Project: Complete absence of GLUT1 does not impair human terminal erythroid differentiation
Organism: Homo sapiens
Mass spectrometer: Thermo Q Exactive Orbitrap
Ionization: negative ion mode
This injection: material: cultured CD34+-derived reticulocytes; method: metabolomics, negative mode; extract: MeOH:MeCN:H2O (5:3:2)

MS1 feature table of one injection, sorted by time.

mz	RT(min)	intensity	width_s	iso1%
142.0189	1.60	1.5e3	12	-
108.8996	1.60	1.4e3	4	-
125.0342	1.60	1.4e3	10	-
224.9380	1.61	2.5e3	24	-
731.1757	1.61	2.0e3	22	-
298.0467	1.61	2.0e3	7	-
228.0297	1.61	1.7e3	15	-
252.9251	1.61	1.6e3	3	-
817.1579	1.61	1.4e3	10	-
310.9350	1.61	1.4e3	4	-
248.9134	1.61	1.3e3	5	-
132.9803	1.62	8.1e3	4	-
137.0230	1.62	4.2e3	6	-
176.9693	1.62	3.4e3	13	-
162.9537	1.62	2.9e3	19	-
270.9748	1.62	2.8e3	7	-
254.9970	1.62	2.6e3	15	-
184.0475	1.62	2.0e3	26	-
803.1058	1.62	2.0e3	10	-
684.1729	1.62	1.9e3	17	-
163.0025	1.62	1.4e3	3	-
234.9807	1.62	1.4e3	8	-
104.9835	1.62	1.3e3	5	-
146.9599	1.63	3.9e4	39	-
160.9756	1.63	2.8e4	44	-
201.0247	1.63	1.5e4	19	-
173.9936	1.63	1.1e4	22	15
159.0137	1.63	8.1e3	25	-
145.9989	1.63	3.5e3	8	-
86.0232	1.63	3.3e3	15	-
132.9221	1.63	3.3e3	31	-
180.9651	1.63	2.8e3	13	-
640.1286	1.63	2.4e3	13	-
463.1136	1.63	2.4e3	12	-
177.9669	1.63	2.4e3	7	-
123.0550	1.63	2.3e3	11	-
300.9528	1.63	2.2e3	9	-
351.2025	1.63	2.1e3	3	-
85.0027	1.63	2.0e3	14	-
156.0654	1.63	2.0e3	21	-
196.9426	1.63	2.0e3	6	-
120.9534	1.63	1.9e3	8	-
220.9647	1.63	1.8e3	5	-
91.0281	1.63	1.7e3	6	-
126.9036	1.63	1.7e3	19	-
186.9527	1.63	1.7e3	11	-
78.9173	1.63	1.6e3	9	-
269.0128	1.63	1.6e3	7	-
294.9362	1.63	1.5e3	5	-
178.9648	1.63	1.4e3	8	-
91.9196	1.63	1.3e3	4	-
202.9866	1.64	3.3e4	49	7
115.9192	1.64	2.0e4	13	-
150.8883	1.64	1.2e4	9	-
234.9754	1.64	8.9e3	21	-
152.8854	1.64	3.7e3	6	-
236.9708	1.64	3.6e3	16	-
178.9480	1.64	3.0e3	11	-
192.9639	1.64	3.0e3	6	-
198.9702	1.64	2.7e3	6	-
244.9632	1.64	2.4e3	7	-
581.1399	1.64	2.3e3	29	-
172.0222	1.64	2.1e3	12	-
242.9793	1.64	2.1e3	9	-
197.0035	1.64	1.9e3	15	-
238.9536	1.64	1.9e3	25	-
163.0601	1.64	1.9e3	23	-
274.9164	1.64	1.6e3	5	-
187.1330	1.64	1.5e3	5	-
200.1729	1.64	1.4e3	3	-
288.9470	1.64	1.2e3	6	-
120.8953	1.64	1.2e3	3	-
217.0023	1.64	1.2e4	40	-
522.0830	1.64	2.0e3	16	-
302.9524	1.64	1.7e3	3	-
125.0230	1.64	1.5e3	13	-
387.0973	1.64	1.3e3	14	-
144.9980	1.65	2.3e4	21	-
118.9269	1.65	4.4e3	9	-
377.0037	1.65	2.2e3	35	-
286.9372	1.65	2.2e3	7	-
111.0437	1.65	1.8e3	2	-
213.0550	1.65	1.7e3	12	-
224.8946	1.65	1.7e3	3	-
228.2046	1.65	1.4e3	6	-
84.0268	1.66	3.3e3	11	-
141.0696	1.66	1.7e3	2	-
129.0029	1.67	4.6e3	15	-
116.9194	1.67	4.3e3	3	-
130.0860	1.67	2.6e3	4	-
175.9677	1.67	1.8e3	8	-
359.1252	1.68	4.4e4	2	-
204.1234	1.68	1.1e4	3	-
196.9048	1.68	2.3e3	14	-
167.0703	1.69	1.8e4	3	-
217.1076	1.69	1.2e4	2	-
165.0183	1.69	8.8e3	2	-
486.1891	1.70	5.5e4	2	-
201.1125	1.70	4.9e4	3	12
238.0717	1.70	4.2e4	2	-
